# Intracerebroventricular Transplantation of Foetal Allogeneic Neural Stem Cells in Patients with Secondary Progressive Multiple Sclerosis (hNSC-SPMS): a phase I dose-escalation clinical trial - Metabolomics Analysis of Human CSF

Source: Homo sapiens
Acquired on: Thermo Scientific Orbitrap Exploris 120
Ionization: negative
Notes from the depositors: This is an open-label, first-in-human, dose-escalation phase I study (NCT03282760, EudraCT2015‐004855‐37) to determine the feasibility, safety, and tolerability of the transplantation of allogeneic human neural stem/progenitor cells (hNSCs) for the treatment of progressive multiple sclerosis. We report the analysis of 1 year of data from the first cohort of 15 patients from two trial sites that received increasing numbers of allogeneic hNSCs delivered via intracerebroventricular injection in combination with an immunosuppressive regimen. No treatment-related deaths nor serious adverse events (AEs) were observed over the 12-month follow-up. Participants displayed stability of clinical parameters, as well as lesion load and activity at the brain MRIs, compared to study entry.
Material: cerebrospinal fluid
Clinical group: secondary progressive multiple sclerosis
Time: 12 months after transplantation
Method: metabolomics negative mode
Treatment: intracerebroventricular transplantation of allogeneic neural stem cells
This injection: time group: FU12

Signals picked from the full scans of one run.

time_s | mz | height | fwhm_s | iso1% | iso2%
208 | 555.0803 | 1.6e5 | 2 | 52 | 54
208 | 818.1778 | 1.4e5 | 5 | 74 | -
208 | 873.1076 | 1.2e5 | 5 | 61 | -
208 | 803.1607 | 1.1e5 | 3 | - | -
208 | 731.0668 | 9.2e4 | 3 | 48 | -
208 | 824.1146 | 6.5e4 | 2 | - | -
208 | 126.9646 | 5.9e5 | 3 | - | -
208 | 519.1035 | 5.3e5 | 2 | 38 | 27
208 | 579.1247 | 4.0e5 | 2 | 36 | 16
208 | 815.1790 | 4.3e5 | 7 | 78 | -
208 | 857.0928 | 2.7e5 | 2 | 63 | 84
208 | 821.1164 | 2.2e5 | 2 | 70 | 53
208 | 403.0921 | 1.2e5 | 2 | - | -
208 | 66.0098 | 1.1e5 | 11 | - | -
208 | 475.1319 | 9.4e4 | 2 | - | -
208 | 778.5597 | 7.1e4 | 3 | - | -
208 | 837.1304 | 6.4e4 | 5 | - | -
209 | 929.1327 | 9.6e5 | 4 | 87 | 102
209 | 803.1061 | 7.7e5 | 4 | 70 | 55
209 | 797.1445 | 5.2e5 | 2 | 50 | 31
209 | 933.1291 | 4.5e5 | 3 | 47 | -
209 | 822.1668 | 1.2e5 | 2 | - | -
209 | 654.0712 | 1.1e5 | 2 | - | -
209 | 875.1068 | 6.8e4 | 2 | - | -
209 | 795.1470 | 6.0e5 | 2 | - | -
209 | 118.0159 | 1.0e5 | 12 | - | -
209 | 877.1056 | 7.5e4 | 2 | - | -
209 | 956.1219 | 7.1e4 | 2 | - | -
209 | 824.1655 | 7.0e4 | 2 | - | -
209 | 93.0207 | 1.2e5 | 8 | - | -
209 | 805.1767 | 9.1e4 | 2 | 75 | 61
210 | 295.2643 | 8.5e4 | 2 | - | -
210 | 141.0169 | 5.8e5 | 8 | 8 | -
210 | 371.0659 | 2.3e5 | 4 | - | -
210 | 171.1027 | 8.0e4 | 7 | - | -
210 | 298.1565 | 7.5e4 | 9 | - | -
211 | 367.2618 | 9.6e5 | 12 | - | -
211 | 126.9050 | 5.2e5 | 4 | - | -
211 | 68.9958 | 3.8e5 | 13 | - | -
211 | 299.0265 | 2.3e5 | 6 | - | -
212 | 99.9257 | 3.3e5 | 5 | - | -
212 | 667.1414 | 2.8e5 | 6 | - | -
212 | 795.1667 | 1.5e5 | 6 | - | -
212 | 705.0973 | 7.8e4 | 2 | 56 | 53
212 | 958.1506 | 1.7e5 | 4 | - | -
212 | 180.0336 | 1.1e5 | 14 | - | -
212 | 447.0640 | 2.0e5 | 2 | - | -
212 | 225.0076 | 9.7e4 | 2 | - | -
213 | 824.1455 | 3.0e5 | 2 | 70 | 47
213 | 373.0452 | 2.7e5 | 2 | 28 | 23
213 | 817.1574 | 8.8e4 | 9 | - | -
213 | 279.1636 | 6.4e4 | 9 | - | -
213 | 932.1308 | 5.8e5 | 7 | - | -
213 | 761.1497 | 4.6e5 | 2 | 55 | 47
213 | 283.0315 | 2.0e5 | 2 | - | -
213 | 879.0851 | 1.5e5 | 2 | 69 | 71
213 | 672.1492 | 9.3e4 | 3 | 58 | -
213 | 92.9280 | 7.8e4 | 9 | - | -
213 | 807.1034 | 7.0e4 | 6 | - | -
213 | 956.1514 | 2.3e5 | 4 | 79 | -
213 | 796.1678 | 8.4e4 | 5 | - | -
213 | 935.1277 | 8.4e4 | 4 | - | -
213 | 783.0914 | 8.4e4 | 3 | 35 | -
213 | 448.0637 | 6.5e4 | 2 | - | -
214 | 755.2400 | 1.0e5 | 2 | - | -
214 | 959.1499 | 9.3e4 | 3 | 65 | -
214 | 158.9118 | 8.0e4 | 17 | - | -
214 | 136.8632 | 2.2e5 | 6 | - | -
214 | 342.1779 | 9.9e4 | 4 | - | -
214 | 126.9050 | 5.9e5 | 3 | - | -
214 | 65.0145 | 5.0e5 | 2 | - | -
214 | 789.1448 | 8.9e4 | 3 | - | -
214 | 803.1601 | 4.9e5 | 3 | 70 | 55
214 | 343.1710 | 3.1e5 | 10 | 16 | -
214 | 535.4027 | 1.0e5 | 3 | - | -
214 | 443.2421 | 9.7e4 | 4 | - | -
214 | 790.1455 | 8.7e4 | 3 | 55 | -
215 | 509.3619 | 1.2e6 | 9 | 27 | -
215 | 497.0928 | 1.1e6 | 20 | - | -
215 | 341.1740 | 7.0e5 | 10 | - | -
215 | 499.0895 | 5.5e5 | 20 | - | -
215 | 149.0096 | 3.1e5 | 3 | - | -
215 | 512.3620 | 1.7e5 | 8 | - | -
215 | 587.3394 | 8.6e4 | 11 | - | -
215 | 818.1584 | 6.7e4 | 5 | - | -
215 | 511.3585 | 3.8e5 | 9 | - | -
215 | 821.1163 | 2.5e5 | 2 | 71 | 59
215 | 884.1118 | 8.3e4 | 1 | 33 | -
216 | 857.0925 | 6.2e5 | 2 | 73 | 86
216 | 126.9050 | 5.6e5 | 1 | - | -
216 | 795.1467 | 4.3e5 | 3 | 74 | 83
216 | 371.0658 | 3.0e5 | 2 | 23 | 19
216 | 368.2656 | 2.3e5 | 10 | - | -
216 | 759.1703 | 1.4e5 | 2 | 60 | 44
216 | 167.8367 | 7.3e4 | 7 | - | -
216 | 822.1662 | 7.1e4 | 3 | 68 | 46
216 | 197.0222 | 6.7e4 | 9 | - | -
216 | 735.1442 | 4.6e5 | 2 | 66 | 68
216 | 969.2246 | 1.5e5 | 5 | 76 | -
216 | 579.0702 | 1.2e5 | 3 | 45 | 35
